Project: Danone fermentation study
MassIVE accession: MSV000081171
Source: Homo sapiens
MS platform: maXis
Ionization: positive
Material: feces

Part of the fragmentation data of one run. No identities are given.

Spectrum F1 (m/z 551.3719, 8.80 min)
strong (>30%): 551.370
medium (5-30%): 298.352 296.262 186.121
weak (<5%): 549.427 417.248 331.200 267.172 117.090 81.032

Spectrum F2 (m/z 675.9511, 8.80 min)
strong (>30%): 675.952 365.135 337.103
medium (5-30%): 673.978 673.480 672.972 366.139 99.079
weak (<5%): 338.103 157.124

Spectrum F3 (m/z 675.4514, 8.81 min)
strong (>30%): 675.447 365.136 337.105
medium (5-30%): 673.481 672.974 672.503 631.401 366.134 87.044
weak (<5%): 99.079

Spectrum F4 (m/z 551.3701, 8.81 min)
strong (>30%): 551.371
medium (5-30%): 549.404 447.284 313.213 298.346 269.720 215.162 157.122
weak (<5%): 505.332 186.124

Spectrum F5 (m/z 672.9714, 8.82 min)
strong (>30%): 672.971 671.447 670.955 670.448 669.929 669.444 429.280 157.122 99.079
medium (5-30%): 631.397

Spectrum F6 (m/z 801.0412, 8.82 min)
strong (>30%): 801.038 737.502 679.459 563.376 505.338 447.292 389.250 186.124 175.130 117.091

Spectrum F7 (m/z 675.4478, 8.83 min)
strong (>30%): 675.453 365.134 337.103
medium (5-30%): 673.481 673.463 672.966 652.445 366.129 338.110 117.087

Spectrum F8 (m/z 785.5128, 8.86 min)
strong (>30%): 785.515 783.536
medium (5-30%): 783.036 200.122 117.090 87.043
weak (<5%): 782.552 763.001 287.189 233.175

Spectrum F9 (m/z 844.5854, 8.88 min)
strong (>30%): 844.583
medium (5-30%): 842.607 842.104
weak (<5%): 841.566 621.418 447.291 365.133 233.175 175.133 117.091

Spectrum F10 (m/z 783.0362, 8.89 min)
strong (>30%): 783.037 87.044
medium (5-30%): 781.062 780.567 779.500 762.510 457.275 229.143 203.130 117.092

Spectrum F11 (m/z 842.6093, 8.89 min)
strong (>30%): 842.608 175.132 117.092
medium (5-30%): 795.535 679.458 621.416 447.289 389.246 233.175 215.142

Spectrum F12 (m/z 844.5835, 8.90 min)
strong (>30%): 844.583
medium (5-30%): 842.605 842.103
weak (<5%): 841.602 679.457 563.374 505.327 389.251 175.134 117.091

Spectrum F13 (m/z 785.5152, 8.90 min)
strong (>30%): 785.514 783.037
medium (5-30%): 783.538 763.012 762.514 87.044
weak (<5%): 781.556 763.522 229.145 203.124

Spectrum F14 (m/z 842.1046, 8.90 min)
strong (>30%): 842.106
medium (5-30%): 839.630 679.462 563.382 505.335 447.289 389.256 186.125 175.132 117.092

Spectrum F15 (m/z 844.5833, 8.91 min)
strong (>30%): 844.584
medium (5-30%): 842.609 842.104
weak (<5%): 679.465 621.416 505.338 389.252 186.124 175.134 117.091

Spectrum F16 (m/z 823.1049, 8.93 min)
strong (>30%): 291.216 262.198 233.174 204.154 175.133 117.090 115.076 108.086
medium (5-30%): 157.125 99.080

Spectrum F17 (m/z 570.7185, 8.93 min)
strong (>30%): 570.719
medium (5-30%): 567.573 311.309 247.832
weak (<5%): 568.566 563.383 505.332 215.141 186.124 175.134

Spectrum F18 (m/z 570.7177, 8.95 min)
strong (>30%): 570.718
medium (5-30%): 567.569 505.328 447.292 389.246 380.244 283.281 247.833 215.143 117.091

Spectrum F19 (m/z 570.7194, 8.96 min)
strong (>30%): 570.717
medium (5-30%): 567.583 389.250
weak (<5%): 503.320 311.316 305.873 286.858 284.284 175.133 117.090

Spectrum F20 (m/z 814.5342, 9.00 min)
strong (>30%): 814.536 812.561
medium (5-30%): 812.062 792.527 792.050 791.534 337.109 229.140 117.092 87.045

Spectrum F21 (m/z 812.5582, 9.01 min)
strong (>30%): 812.563 791.533 87.044
medium (5-30%): 810.079 809.568 809.044 792.042 175.133 157.127 101.098

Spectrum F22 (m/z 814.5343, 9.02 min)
strong (>30%): 814.538 812.058
medium (5-30%): 812.558 792.036 791.525 337.104 229.142 200.123 87.043
weak (<5%): 258.164

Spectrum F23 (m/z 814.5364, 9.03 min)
strong (>30%): 814.536
medium (5-30%): 812.559 812.054 792.029 791.525 258.165 229.145 87.044
weak (<5%): 792.535 200.123

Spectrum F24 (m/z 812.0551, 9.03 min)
strong (>30%): 812.058 791.536 87.044
medium (5-30%): 810.085 809.588 792.533 792.034 203.125 117.093 115.073

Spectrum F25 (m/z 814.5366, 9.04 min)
strong (>30%): 814.535
medium (5-30%): 812.558 812.061 87.044
weak (<5%): 792.033 791.538 337.101 258.163 229.142 200.123

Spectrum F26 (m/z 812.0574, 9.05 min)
strong (>30%): 812.056 87.044
medium (5-30%): 810.075 809.583 792.529 792.032 791.534 203.126 99.082 81.032

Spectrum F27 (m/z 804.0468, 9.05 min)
strong (>30%): 258.164 233.174 203.128 200.122 87.044
medium (5-30%): 316.209 302.710 287.175 261.167 81.031

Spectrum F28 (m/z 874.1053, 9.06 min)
strong (>30%): 874.104
medium (5-30%): 872.582 872.127 871.630 871.124
weak (<5%): 679.466 563.384 233.177 175.132 117.090

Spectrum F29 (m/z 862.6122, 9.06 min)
strong (>30%): 505.336 302.210 244.167 233.174 215.140 175.133 117.092
medium (5-30%): 331.231 186.124 101.096

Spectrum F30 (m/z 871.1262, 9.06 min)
strong (>30%): 871.121 117.092
medium (5-30%): 869.619 869.547 869.143 737.492 679.456 337.113 215.145 175.132

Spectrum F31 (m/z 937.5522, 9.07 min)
strong (>30%): 937.554
medium (5-30%): 935.684 935.537 933.179 881.473 851.560 807.421 521.258 337.102 207.124

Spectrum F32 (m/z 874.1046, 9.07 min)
strong (>30%): 874.106
medium (5-30%): 872.597 872.135 871.630 871.128
weak (<5%): 870.628 863.112 447.293 244.166 117.091

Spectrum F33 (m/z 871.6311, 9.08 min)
strong (>30%): 871.626 679.455 447.294
medium (5-30%): 870.110 737.501 621.419 563.404 389.244 233.171 117.090

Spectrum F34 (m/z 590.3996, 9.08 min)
strong (>30%): 588.551 587.549
medium (5-30%): 590.403
weak (<5%): 587.465 117.092

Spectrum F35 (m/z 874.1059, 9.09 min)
strong (>30%): 874.106
medium (5-30%): 872.601 872.128 871.629 871.127
weak (<5%): 737.490 679.463 505.336 175.131 117.091

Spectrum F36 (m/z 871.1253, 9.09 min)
strong (>30%): 871.127
medium (5-30%): 795.546 737.501 679.455 621.413 563.377 505.341 447.293 233.177 117.091

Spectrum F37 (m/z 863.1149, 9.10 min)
strong (>30%): 505.331 302.208 273.186 244.166 233.172 215.145 186.124 175.132 117.090 101.097

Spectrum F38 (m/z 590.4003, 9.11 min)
strong (>30%): 590.401 588.553 587.549
medium (5-30%): 310.309
weak (<5%): 588.392 309.321 305.873 267.174 248.167 117.090

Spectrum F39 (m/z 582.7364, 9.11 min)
strong (>30%): 447.283 438.289 409.271 389.247 313.197 215.144 186.132 157.101 117.092 81.031

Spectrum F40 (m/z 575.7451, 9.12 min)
strong (>30%): 505.332 337.102 233.176 195.150 175.133 137.105 117.091 115.076 108.085 99.083

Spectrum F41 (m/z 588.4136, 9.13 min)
strong (>30%): 505.325 447.292 273.178 267.176 247.828 244.166 233.176 186.124 117.091 81.031

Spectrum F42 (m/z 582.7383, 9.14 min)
strong (>30%): 447.289 409.265 273.186 267.183 247.830 186.123 117.090 101.097 99.080 81.030

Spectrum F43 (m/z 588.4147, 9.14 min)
strong (>30%): 563.374 505.334 447.296 389.251 331.212 267.177 248.167 247.831 99.080 81.030

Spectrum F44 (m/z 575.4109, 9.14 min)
strong (>30%): 573.362 505.337 389.250 244.166 215.149 195.148 175.131 137.105 117.090 108.086

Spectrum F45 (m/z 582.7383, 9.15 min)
strong (>30%): 409.265 380.248 273.187 267.175 247.830 244.167 215.144 186.123 117.090 81.031

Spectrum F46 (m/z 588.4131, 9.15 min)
strong (>30%): 447.292 389.253 273.186 267.179 248.164 233.174 186.123 175.132 117.091 81.032

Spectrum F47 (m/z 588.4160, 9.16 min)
strong (>30%): 563.377 505.335 409.271 273.187 267.177 248.166 247.827 186.124 175.132 117.092

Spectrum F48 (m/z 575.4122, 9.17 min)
strong (>30%): 575.414 233.174 195.149 175.134 137.106 117.091 108.085 81.030
medium (5-30%): 195.805 166.127

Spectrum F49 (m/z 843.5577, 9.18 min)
strong (>30%): 843.558 841.584
medium (5-30%): 841.080 821.056 820.552 87.044
weak (<5%): 841.229 840.908 175.131 117.090

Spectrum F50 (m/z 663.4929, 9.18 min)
strong (>30%): 663.495
medium (5-30%): 661.452 421.267
weak (<5%): 661.952 607.398 577.460 576.463 439.204 311.297 101.070

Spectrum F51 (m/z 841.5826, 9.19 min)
strong (>30%): 841.574 820.560 87.043
medium (5-30%): 839.105 838.593 821.555 821.057 791.526 417.242 203.128

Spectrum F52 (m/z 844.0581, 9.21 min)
strong (>30%): 844.056 841.580 841.080
medium (5-30%): 842.085 821.055 820.554 87.044
weak (<5%): 821.549 229.143 117.089

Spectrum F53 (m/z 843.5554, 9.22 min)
strong (>30%): 843.557 841.583 841.081
medium (5-30%): 821.058 820.552 87.044
weak (<5%): 841.901 337.106 258.165 117.092

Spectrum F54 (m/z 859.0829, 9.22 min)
strong (>30%): 859.087 737.503 621.418 505.333 447.291 273.188 244.166 215.145 175.134 117.090

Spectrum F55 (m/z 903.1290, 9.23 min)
strong (>30%): 903.130 901.607 900.148
medium (5-30%): 901.150 900.653 900.588 873.606 337.110 186.117 175.128

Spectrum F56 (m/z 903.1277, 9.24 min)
strong (>30%): 903.128 901.623
medium (5-30%): 901.150 900.654 900.293 900.144 899.697 899.628 587.545 175.131

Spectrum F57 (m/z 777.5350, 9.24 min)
strong (>30%): 777.541
medium (5-30%): 775.559 775.460 775.048 215.148 186.123 175.137 157.121 117.094 87.040

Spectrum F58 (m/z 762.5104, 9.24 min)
strong (>30%): 762.521 760.034 117.091 101.071
medium (5-30%): 563.385 496.336 445.229 206.141 157.121 87.044

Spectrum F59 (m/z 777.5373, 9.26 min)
strong (>30%): 777.537
medium (5-30%): 775.570 775.062 583.390 216.168 206.136 157.123
weak (<5%): 773.874 215.162 101.097

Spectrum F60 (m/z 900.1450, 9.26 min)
strong (>30%): 900.151 853.572 621.434 447.297 175.134
medium (5-30%): 898.029 896.700 737.501 563.373 117.092

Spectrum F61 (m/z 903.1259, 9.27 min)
strong (>30%): 903.125
medium (5-30%): 901.618 901.153 900.650 900.151 117.090
weak (<5%): 901.284 899.624 371.238 331.219

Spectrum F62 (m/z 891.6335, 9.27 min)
strong (>30%): 679.463 505.347 302.207 273.191 244.162 233.173 215.142 175.132 117.090 81.031

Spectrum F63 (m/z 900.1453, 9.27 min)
strong (>30%): 900.149
medium (5-30%): 816.037 737.510 390.258 389.253 337.105 302.207 244.170 175.135 117.090

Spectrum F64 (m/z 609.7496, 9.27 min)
strong (>30%): 609.749
medium (5-30%): 606.436 606.389 602.749 389.240 267.847 117.090 81.031
weak (<5%): 598.998 99.080

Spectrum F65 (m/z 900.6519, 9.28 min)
strong (>30%): 900.647
medium (5-30%): 899.148 897.675 795.527 679.478 505.334 447.291 233.171 175.134 117.090

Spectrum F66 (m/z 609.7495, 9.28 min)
strong (>30%): 609.748
medium (5-30%): 448.308 409.273 389.251 387.233 305.868 267.176 248.158 117.092
weak (<5%): 331.209

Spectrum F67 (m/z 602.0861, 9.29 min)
strong (>30%): 447.295 365.143 319.184 247.831 215.143 175.132 117.090 99.079
medium (5-30%): 302.209 186.126

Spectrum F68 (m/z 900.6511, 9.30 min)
strong (>30%): 900.650
medium (5-30%): 737.501 680.478 679.462 563.378 505.335 447.292 389.254 175.132 117.092

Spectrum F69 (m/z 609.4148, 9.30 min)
strong (>30%): 609.414
medium (5-30%): 247.828 186.124 117.091
weak (<5%): 380.250 331.216 302.206 244.167 215.144 81.031

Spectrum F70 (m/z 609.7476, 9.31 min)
strong (>30%): 609.750
weak (<5%): 608.087 505.333 447.291 273.187 267.178 244.165 215.146 175.133 117.090

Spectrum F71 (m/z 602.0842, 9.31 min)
strong (>30%): 447.293 438.287 380.244 273.192 247.830 215.149 186.124 117.090 87.044 81.031

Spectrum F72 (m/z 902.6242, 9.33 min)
strong (>30%): 902.626
medium (5-30%): 900.650 900.147
weak (<5%): 795.544 737.505 621.415 563.377 505.337 447.290 117.091

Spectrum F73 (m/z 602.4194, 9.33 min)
strong (>30%): 447.295 409.269 389.254 273.186 248.163 247.828 186.125 117.091 99.081 81.030

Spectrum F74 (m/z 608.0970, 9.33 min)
strong (>30%): 563.381 505.333 447.298 389.248 305.871 267.177 233.172 186.127 175.133 117.091

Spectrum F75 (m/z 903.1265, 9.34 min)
strong (>30%): 903.127
medium (5-30%): 901.626 901.152 900.652 900.149
weak (<5%): 853.584 737.503 679.459 621.421 563.378

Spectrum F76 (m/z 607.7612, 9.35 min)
strong (>30%): 563.378 505.340 447.289 389.258 380.248 313.199 244.165 215.141 117.089 81.031

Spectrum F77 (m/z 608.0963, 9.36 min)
strong (>30%): 563.382 505.336 447.290 389.252 331.210 267.175 247.827 117.092 99.079 81.031

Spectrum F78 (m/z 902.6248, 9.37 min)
strong (>30%): 902.625
medium (5-30%): 900.651 900.148
weak (<5%): 795.546 737.498 679.464 621.419 563.379 505.334 447.296

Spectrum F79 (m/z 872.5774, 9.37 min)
strong (>30%): 872.580 870.604
medium (5-30%): 870.103 850.074 849.573 87.044
weak (<5%): 850.581 203.128 157.121 145.087

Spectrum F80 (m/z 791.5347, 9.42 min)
strong (>30%): 791.533 789.552 157.123
medium (5-30%): 789.057 788.536 787.527 747.492 337.076 117.093 87.043

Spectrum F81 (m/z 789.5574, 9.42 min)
strong (>30%): 789.558 787.014 786.541 786.006 785.506 337.107 157.123 124.087 99.081 87.043

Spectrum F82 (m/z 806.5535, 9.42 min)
strong (>30%): 806.556
medium (5-30%): 804.573 804.091 803.210 316.222 215.149 206.141 157.125 99.082 87.044

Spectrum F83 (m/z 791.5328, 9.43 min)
strong (>30%): 791.535 789.561
medium (5-30%): 789.055 787.555 768.522 264.183 206.134 157.123 115.076 99.083

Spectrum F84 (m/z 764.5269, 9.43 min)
strong (>30%): 764.524
medium (5-30%): 762.878 762.541 737.507 679.467 496.837 291.211 175.133 101.070 87.042

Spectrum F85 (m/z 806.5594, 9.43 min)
strong (>30%): 806.558
medium (5-30%): 804.567 804.096 804.062 802.866 325.198 215.166 157.115 117.090 87.044

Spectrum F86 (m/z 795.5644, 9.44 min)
strong (>30%): 793.495 792.535 792.034 791.535
medium (5-30%): 793.041 747.485 206.139 157.122 117.089 99.082

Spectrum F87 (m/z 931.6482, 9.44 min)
strong (>30%): 931.644
medium (5-30%): 929.675 929.602 929.172 928.636 911.620 844.068 795.549 337.101 233.173

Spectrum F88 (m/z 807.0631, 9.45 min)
strong (>30%): 807.059
medium (5-30%): 805.533 804.580 804.080 803.586 264.188 244.166 235.161 117.089 87.043

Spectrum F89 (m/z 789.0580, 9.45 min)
strong (>30%): 789.057 787.537 787.047 786.526 786.013 785.524 768.528 157.120 99.080 87.045

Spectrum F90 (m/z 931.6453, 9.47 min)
strong (>30%): 931.645
medium (5-30%): 929.668 929.171
weak (<5%): 928.658 795.556 621.418 563.374 447.303 233.174 117.092

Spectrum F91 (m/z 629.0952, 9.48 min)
strong (>30%): 629.097
medium (5-30%): 627.438 563.370 267.181 247.829 186.122 175.134 117.088 87.044
weak (<5%): 233.177

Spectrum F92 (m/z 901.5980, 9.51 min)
strong (>30%): 901.599
medium (5-30%): 899.621 899.119 879.103 878.601 87.042
weak (<5%): 899.553 679.477 273.191 215.147

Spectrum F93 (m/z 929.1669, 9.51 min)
strong (>30%): 929.172
medium (5-30%): 853.592 796.550 795.548 737.504 679.464 621.415 389.247 233.178 117.090

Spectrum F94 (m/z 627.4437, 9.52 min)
strong (>30%): 621.412 563.372 505.334 302.208 286.858 267.179 247.829 175.134 117.090 81.032

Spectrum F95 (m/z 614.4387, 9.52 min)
strong (>30%): 233.176 215.148 186.126 175.135 166.127 157.123 137.107 117.089 115.073 108.085

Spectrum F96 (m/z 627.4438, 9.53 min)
strong (>30%): 621.417 563.375 505.335 447.295 305.870 273.184 267.178 247.830 186.125 117.092

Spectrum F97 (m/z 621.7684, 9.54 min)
strong (>30%): 619.369 618.752 447.292 438.286 409.267 389.251 267.178 247.832 175.131 117.090

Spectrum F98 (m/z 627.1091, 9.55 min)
strong (>30%): 621.421 563.377 447.294 389.246 331.229 247.832 215.146 186.124 175.133 117.091

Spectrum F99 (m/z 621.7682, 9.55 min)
strong (>30%): 619.363 505.334 447.292 409.267 389.256 302.209 273.189 247.830 117.089 81.031

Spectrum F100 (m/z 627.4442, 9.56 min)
strong (>30%): 621.420 563.375 447.292 305.872 267.179 248.164 247.830 215.146 186.124 117.091
